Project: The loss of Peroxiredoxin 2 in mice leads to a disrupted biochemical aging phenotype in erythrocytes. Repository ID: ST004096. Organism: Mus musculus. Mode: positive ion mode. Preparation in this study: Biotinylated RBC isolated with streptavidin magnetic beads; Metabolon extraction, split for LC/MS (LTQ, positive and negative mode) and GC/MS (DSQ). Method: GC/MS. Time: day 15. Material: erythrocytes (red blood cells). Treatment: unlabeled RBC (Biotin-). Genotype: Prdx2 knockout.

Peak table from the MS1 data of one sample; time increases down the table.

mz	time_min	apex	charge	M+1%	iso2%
185.8	6.75	7.6e4	-	-	-
100.0	6.75	7.2e4	-	-	-
149.2	6.76	7.3e4	-	-	-
76.0	6.76	8.6e4	-	-	-
71.9	6.76	1.5e5	-	-	-
280.2	6.76	8.0e4	-	-	-
209.8	6.76	6.4e4	-	-	-
191.2	6.77	1.3e5	-	-	-
280.8	6.77	1.0e5	-	-	-
283.1	6.77	7.6e4	-	-	-
297.3	6.77	7.4e4	-	-	-
265.1	6.77	6.9e4	-	-	-
301.1	6.77	6.8e4	-	-	-
298.1	6.77	6.7e4	-	-	-
279.0	6.77	1.3e5	-	-	-
205.8	6.77	1.1e5	-	-	-
211.1	6.77	9.9e4	-	-	-
193.1	6.77	8.6e4	-	-	-
192.2	6.77	7.9e4	-	-	-
71.0	6.77	7.0e4	-	-	-
70.1	6.78	2.0e5	-	-	-
144.1	6.78	1.9e5	-	-	-
117.2	6.78	8.3e4	-	-	-
59.1	6.78	7.5e4	-	-	-
160.2	6.78	6.4e4	-	-	-
56.2	6.78	6.8e4	-	-	-
96.0	6.78	6.7e4	-	-	-
145.2	6.78	6.4e4	-	-	-
187.4	6.78	6.1e4	-	-	-
146.7	6.82	1.3e5	-	-	-
206.3	6.82	1.3e5	-	-	-
86.2	6.82	1.1e5	1	14	-
72.0	6.82	1.0e5	-	-	-
191.4	6.84	6.4e4	-	-	-
120.1	6.84	6.2e4	-	-	-
245.1	6.84	1.1e5	-	-	-
299.1	6.86	8.2e4	-	-	-
355.1	6.86	7.0e4	-	-	-
281.4	6.86	6.8e4	-	-	-
120.0	6.86	6.1e4	-	-	-
221.2	6.87	9.2e4	-	-	-
327.1	6.87	6.4e4	-	-	-
144.2	6.88	1.2e5	-	-	-
59.3	6.88	8.0e4	-	-	-
216.2	6.90	2.7e5	-	-	-
217.0	6.90	2.7e5	-	-	-
189.2	6.90	1.7e5	-	-	-
187.4	6.90	9.1e4	-	-	-
277.3	6.90	7.1e4	-	-	-
305.2	6.90	6.4e4	-	-	-
116.1	6.90	2.6e5	-	-	-
202.8	6.90	2.5e5	-	-	-
71.8	6.90	2.4e5	-	-	-
132.0	6.90	2.2e5	-	-	-
146.1	6.90	1.9e5	-	-	-
117.1	6.90	1.5e5	-	-	-
71.3	6.90	1.4e5	-	-	-
130.0	6.90	1.3e5	-	-	-
114.1	6.90	1.3e5	-	-	-
115.1	6.90	1.1e5	-	-	-
101.1	6.90	9.5e4	-	-	-
201.4	6.90	9.1e4	-	-	-
214.5	6.90	8.4e4	-	-	-
134.0	6.90	8.2e4	-	-	-
145.2	6.90	7.8e4	-	-	-
177.1	6.90	7.6e4	-	-	-
70.1	6.90	7.5e4	-	-	-
203.2	6.91	2.8e5	-	-	-
131.1	6.91	2.1e5	-	-	-
306.2	6.91	1.4e5	-	-	-
215.4	6.91	1.3e5	-	-	-
221.1	6.91	1.2e5	-	-	-
58.1	6.91	1.2e5	-	-	-
99.1	6.91	1.1e5	-	-	-
69.1	6.91	8.7e4	-	-	-
98.1	6.91	8.6e4	-	-	-
86.1	6.91	8.3e4	-	-	-
174.1	6.91	8.0e4	-	-	-
192.3	6.91	7.1e4	-	-	-
172.3	6.91	7.0e4	-	-	-
175.1	6.91	6.2e4	-	-	-
182.3	6.91	1.6e5	-	-	-
244.1	6.91	1.2e5	1	8	-
167.1	6.91	1.1e5	-	-	-
76.1	6.91	1.1e5	-	-	-
84.0	6.91	1.0e5	-	-	-
213.1	6.91	9.4e4	-	-	-
85.2	6.91	8.5e4	-	-	-
184.2	6.91	7.4e4	-	-	-
183.2	6.91	6.9e4	-	-	-
169.1	6.91	6.9e4	-	-	-
158.1	6.91	6.7e4	-	-	-
181.2	6.91	6.4e4	-	-	-
96.3	6.92	7.8e4	-	-	-
117.1	6.94	8.9e4	-	-	-
299.2	6.94	7.4e4	-	-	-
221.3	6.95	9.1e4	-	-	-
78.1	6.96	6.7e4	-	-	-
133.1	6.96	6.7e4	-	-	-
148.1	6.97	9.1e4	-	-	-
281.1	6.97	1.6e5	-	-	-
71.2	6.97	6.2e4	-	-	-
193.2	7.00	7.5e4	1	23	-
206.6	7.01	9.5e4	-	-	-
299.2	7.01	8.1e4	-	-	-
66.2	7.03	6.6e4	-	-	-
71.4	7.03	9.2e4	-	-	-
192.2	7.03	6.3e4	-	-	-
172.3	7.03	1.8e5	1	21	-
117.1	7.03	1.6e5	1	10	-
100.1	7.03	1.1e5	-	-	-
59.1	7.03	6.7e4	-	-	-
115.2	7.03	6.5e4	-	-	-
86.1	7.03	6.5e4	-	-	-
126.1	7.04	1.7e5	-	-	-
58.2	7.04	1.3e5	-	-	-
98.2	7.04	8.0e4	-	-	-
101.0	7.05	6.2e4	-	-	-
132.1	7.06	6.6e4	-	-	-
206.3	7.06	9.4e4	-	-	-
209.1	7.07	1.1e5	1	15	-
120.1	7.07	6.4e4	-	-	-
131.3	7.08	6.7e4	-	-	-
56.1	7.08	9.1e4	-	-	-
192.0	7.08	8.4e4	-	-	-
111.2	7.09	7.2e4	-	-	-
96.1	7.10	1.7e5	-	-	-
193.2	7.10	6.2e4	-	-	-
112.2	7.10	1.8e5	1	15	-
119.1	7.10	6.3e4	-	-	-
291.3	7.10	2.1e5	-	-	-
292.3	7.10	1.8e5	-	-	-
72.1	7.10	1.6e5	-	-	-
133.0	7.10	1.4e5	-	-	-
221.1	7.10	1.3e5	-	-	-
192.2	7.10	8.9e4	-	-	-
57.2	7.10	8.8e4	-	-	-
128.0	7.10	8.5e4	-	-	-
120.2	7.10	7.6e4	-	-	-
100.0	7.10	7.5e4	-	-	-
202.3	7.10	7.3e4	-	-	-
293.2	7.10	6.7e4	-	-	-
116.2	7.10	6.1e4	-	-	-
101.1	7.11	1.4e5	-	-	-
217.5	7.11	1.3e5	-	-	-
220.2	7.11	1.2e5	-	-	-
290.9	7.11	1.2e5	-	-	-
59.0	7.11	8.1e4	-	-	-
203.2	7.11	7.9e4	-	-	-
146.3	7.11	7.0e4	-	-	-
86.1	7.11	6.2e4	-	-	-
131.2	7.11	8.0e4	-	-	-
282.3	7.12	6.5e4	-	-	-
69.0	7.14	7.0e4	-	-	-
69.2	7.16	6.7e4	-	-	-
76.7	7.17	1.1e5	-	-	-
209.2	7.17	9.7e4	-	-	-
193.1	7.20	7.7e4	-	-	-
145.9	7.20	7.6e4	-	-	-
146.5	7.21	6.8e4	-	-	-
72.4	7.21	1.1e5	-	-	-
148.2	7.22	1.1e5	-	-	-
192.0	7.22	6.3e4	-	-	-
75.3	7.23	1.1e5	-	-	-
281.2	7.25	1.3e5	1	25	-
69.0	7.27	9.3e4	-	-	-
133.1	7.30	7.6e4	-	-	-
148.2	7.30	8.1e4	-	-	-
132.5	7.31	7.1e4	-	-	-
114.1	7.32	8.9e4	-	-	-
72.2	7.32	8.4e4	-	-	-
269.5	7.32	7.9e4	-	-	-
255.2	7.32	7.4e4	-	-	-
270.2	7.32	1.0e5	-	-	-
269.0	7.32	8.0e4	-	-	-
133.0	7.33	7.8e4	-	-	-
176.9	7.33	6.4e4	-	-	-
191.1	7.34	9.8e4	-	-	-
299.3	7.34	7.6e4	-	-	-
74.3	7.36	6.8e4	-	-	-
149.1	7.37	6.1e4	-	-	-
77.3	7.37	9.0e4	-	-	-
244.2	7.39	1.2e5	-	-	-
133.2	7.39	8.6e4	-	-	-
82.1	7.40	1.2e5	-	-	-
74.0	7.40	7.1e4	-	-	-
56.1	7.41	2.8e5	-	-	-
124.2	7.41	2.1e5	-	-	-
96.0	7.41	1.8e5	-	-	-
70.1	7.41	1.7e5	-	-	-
55.2	7.41	1.6e5	-	-	-
69.1	7.41	1.0e5	-	-	-
68.1	7.41	9.1e4	-	-	-
98.1	7.41	9.0e4	-	-	-
97.2	7.41	7.9e4	-	-	-
67.2	7.41	6.3e4	-	-	-
140.2	7.41	6.1e4	-	-	-
110.1	7.41	1.0e5	-	-	-
124.9	7.41	1.0e5	-	-	-
59.2	7.41	8.2e4	-	-	-
169.4	7.41	7.6e4	-	-	-
168.2	7.41	6.7e4	-	-	-
191.1	7.42	9.6e4	-	-	-
209.1	7.42	7.0e4	-	-	-
148.2	7.42	8.3e4	-	-	-
72.3	7.45	1.0e5	-	-	-
299.2	7.46	6.4e4	-	-	-
76.1	7.48	7.2e4	-	-	-
149.2	7.48	6.5e4	-	-	-
145.8	7.50	6.8e4	-	-	-
206.1	7.50	6.4e4	-	-	-
133.1	7.51	8.1e4	1	15	-
74.5	7.51	1.1e5	-	-	-
209.2	7.51	9.7e4	-	-	-
191.0	7.52	1.0e5	-	-	-
281.1	7.54	1.9e5	-	-	-
72.3	7.54	9.5e4	-	-	-
149.2	7.54	6.1e4	-	-	-
327.0	7.55	7.4e4	-	-	-
191.3	7.57	6.6e4	-	-	-
95.9	7.58	6.4e4	-	-	-
206.5	7.59	1.0e5	-	-	-
146.4	7.60	9.2e4	-	-	-
299.1	7.61	6.4e4	-	-	-
282.2	7.62	9.1e4	-	-	-
133.1	7.64	6.7e4	-	-	-
252.0	7.64	6.6e4	-	-	-
208.1	7.65	1.6e5	-	-	-
340.9	7.65	6.7e4	-	-	-
96.1	7.65	9.7e4	-	-	-
206.3	7.66	1.4e5	-	-	-
146.2	7.66	1.1e5	-	-	-
190.9	7.66	7.5e4	-	-	-
281.0	7.67	1.5e5	-	-	-
230.3	7.67	1.0e5	-	-	-
188.1	7.67	9.4e4	-	-	-
163.1	7.69	1.6e5	-	-	-
76.0	7.69	7.2e4	-	-	-
162.7	7.70	7.9e4	-	-	-
72.1	7.70	1.2e5	-	-	-
341.0	7.70	7.0e4	1	37	-
146.7	7.72	1.8e5	-	-	-
72.1	7.74	2.8e5	-	-	-
160.2	7.74	1.3e5	-	-	-
58.1	7.74	1.2e5	-	-	-
70.0	7.74	7.1e4	-	-	-
74.1	7.75	1.4e5	-	-	-
282.1	7.75	2.1e5	-	-	-
327.1	7.75	2.0e5	1	24	24
283.1	7.75	9.9e4	1	27	-
415.0	7.75	8.1e4	1	41	-
221.2	7.76	9.0e4	-	-	-
341.0	7.76	7.8e4	1	29	27
325.9	7.76	6.9e4	-	-	-
192.1	7.78	7.8e4	-	-	-
120.0	7.79	7.7e4	-	-	-
146.2	7.80	1.5e5	-	-	-
206.5	7.80	1.4e5	-	-	-
150.1	7.80	1.2e5	-	-	-
71.5	7.80	6.5e4	-	-	-
72.1	7.81	1.9e5	-	-	-
145.6	7.81	1.7e5	-	-	-
131.1	7.81	1.4e5	-	-	-
152.1	7.81	1.1e5	1	20	-
237.2	7.81	6.2e4	-	-	-
265.2	7.81	1.8e5	-	-	-
177.1	7.81	9.1e4	-	-	-
266.2	7.81	8.4e4	-	-	-
251.2	7.81	8.3e4	-	-	-
59.1	7.81	7.7e4	-	-	-
150.8	7.82	1.7e5	-	-	-
84.2	7.82	1.0e5	-	-	-
76.0	7.82	7.8e4	-	-	-
100.1	7.82	6.8e4	-	-	-
69.0	7.82	1.2e5	-	-	-
119.1	7.82	9.7e4	-	-	-
56.2	7.82	9.4e4	-	-	-
115.1	7.82	8.6e4	-	-	-
116.2	7.82	6.4e4	-	-	-
65.0	7.83	3.0e5	-	-	-
191.2	7.83	2.9e5	1	15	-
78.0	7.83	2.8e5	-	-	-
282.2	7.83	2.5e5	-	-	-
189.7	7.83	2.4e5	-	-	-
283.1	7.83	1.7e5	-	-	-
102.9	7.83	1.6e5	-	-	-
55.1	7.83	1.5e5	-	-	-
369.2	7.83	1.3e5	1	37	-
89.1	7.83	1.3e5	-	-	-
221.1	7.83	1.2e5	-	-	-
51.1	7.83	1.0e5	-	-	-
284.2	7.83	8.5e4	-	-	-
114.8	7.83	8.1e4	-	-	-
62.9	7.83	7.5e4	-	-	-
266.5	7.83	6.1e4	-	-	-
90.2	7.83	3.0e5	-	-	-
65.2	7.83	1.8e5	-	-	-
104.0	7.83	1.8e5	-	-	-
79.0	7.83	1.7e5	-	-	-
168.1	7.83	1.6e5	-	-	-
117.0	7.83	1.3e5	-	-	-
285.1	7.83	1.2e5	-	-	-
308.2	7.83	1.0e5	-	-	-
249.1	7.83	9.7e4	1	29	-
193.1	7.83	9.6e4	1	18	-
134.1	7.83	9.5e4	-	-	-
71.1	7.83	7.2e4	-	-	-
206.2	7.83	6.6e4	-	-	-
132.4	7.83	6.2e4	-	-	-
70.1	7.84	8.5e4	-	-	-
209.1	7.84	7.6e4	-	-	-
267.2	7.84	6.7e4	-	-	-
167.0	7.84	6.2e4	-	-	-
170.2	7.86	1.5e5	-	-	-
206.1	7.87	7.0e4	-	-	-
190.3	7.88	1.5e5	-	-	-
233.2	7.88	2.4e5	1	16	10
133.0	7.88	1.4e5	-	-	-
55.1	7.88	1.4e5	-	-	-
175.2	7.88	1.1e5	-	-	-
189.3	7.88	1.1e5	-	-	-
221.2	7.88	9.9e4	-	-	-
59.1	7.88	7.6e4	-	-	-
145.9	7.88	7.5e4	-	-	-
117.1	7.88	6.8e4	-	-	-
131.2	7.88	6.4e4	-	-	-
191.2	7.89	1.4e5	-	-	-
245.1	7.89	1.2e5	-	-	-
96.1	7.91	6.7e4	-	-	-
96.3	7.92	6.2e4	-	-	-
146.6	7.96	1.3e5	-	-	-
265.0	7.96	6.2e4	-	-	-
69.1	7.96	1.0e5	-	-	-
281.1	7.97	1.1e5	-	-	-
95.9	7.99	1.0e5	-	-	-
191.1	7.99	9.7e4	-	-	-
74.2	8.00	8.5e4	-	-	-
76.7	8.02	1.1e5	-	-	-
132.9	8.03	6.8e4	-	-	-
299.4	8.04	6.2e4	-	-	-
206.4	8.05	1.3e5	-	-	-
71.1	8.07	7.3e4	-	-	-
193.0	8.07	6.2e4	-	-	-
271.3	8.07	1.7e5	1	28	-
193.3	8.07	1.7e5	-	-	-
146.0	8.07	1.3e5	-	-	-
76.1	8.07	1.3e5	-	-	-
59.1	8.07	1.2e5	-	-	-
131.1	8.07	7.6e4	-	-	-
178.2	8.07	7.6e4	-	-	-
124.0	8.07	7.5e4	-	-	-
298.2	8.07	7.4e4	-	-	-
149.1	8.07	7.3e4	-	-	-
194.2	8.08	2.0e5	-	-	-
180.2	8.08	2.0e5	-	-	-
208.2	8.08	1.7e5	-	-	-
78.1	8.08	1.1e5	-	-	-
133.1	8.08	1.1e5	-	-	-
103.0	8.08	9.1e4	-	-	-
104.1	8.08	8.1e4	-	-	-
192.2	8.08	7.9e4	-	-	-
117.1	8.08	6.2e4	-	-	-
95.9	8.08	7.7e4	-	-	-
96.2	8.09	7.1e4	-	-	-
209.1	8.10	9.1e4	-	-	-
306.9	8.11	7.4e4	-	-	-
69.1	8.11	6.4e4	-	-	-
216.2	8.12	2.9e5	-	-	-
117.1	8.12	2.9e5	1	16	29
70.0	8.12	2.2e5	-	-	-
306.2	8.12	2.0e5	-	-	-
203.1	8.12	1.9e5	-	-	-
130.1	8.12	1.7e5	-	-	-
131.1	8.12	1.7e5	-	-	-
189.3	8.12	1.6e5	-	-	-
204.3	8.12	1.5e5	-	-	-
132.0	8.12	1.5e5	-	-	-
229.5	8.12	1.5e5	-	-	-
172.1	8.12	1.3e5	-	-	-
145.3	8.12	1.2e5	-	-	-
190.2	8.12	1.1e5	-	-	-
55.1	8.12	1.1e5	-	-	-
191.1	8.12	9.7e4	-	-	-
115.1	8.12	9.4e4	-	-	-
200.3	8.12	9.1e4	-	-	-
143.3	8.12	8.8e4	-	-	-
228.6	8.12	7.4e4	-	-	-
215.2	8.12	7.3e4	-	-	-
102.9	8.12	7.0e4	-	-	-
116.1	8.12	6.9e4	-	-	-
141.5	8.12	6.6e4	-	-	-
187.5	8.12	6.5e4	-	-	-
217.4	8.12	2.9e5	-	-	-
149.1	8.12	2.0e5	-	-	-
59.1	8.12	2.0e5	-	-	-
204.0	8.12	1.4e5	-	-	-
292.2	8.12	1.3e5	-	-	-
142.2	8.12	1.3e5	-	-	-
71.1	8.12	1.1e5	-	-	-
221.2	8.12	1.0e5	-	-	-
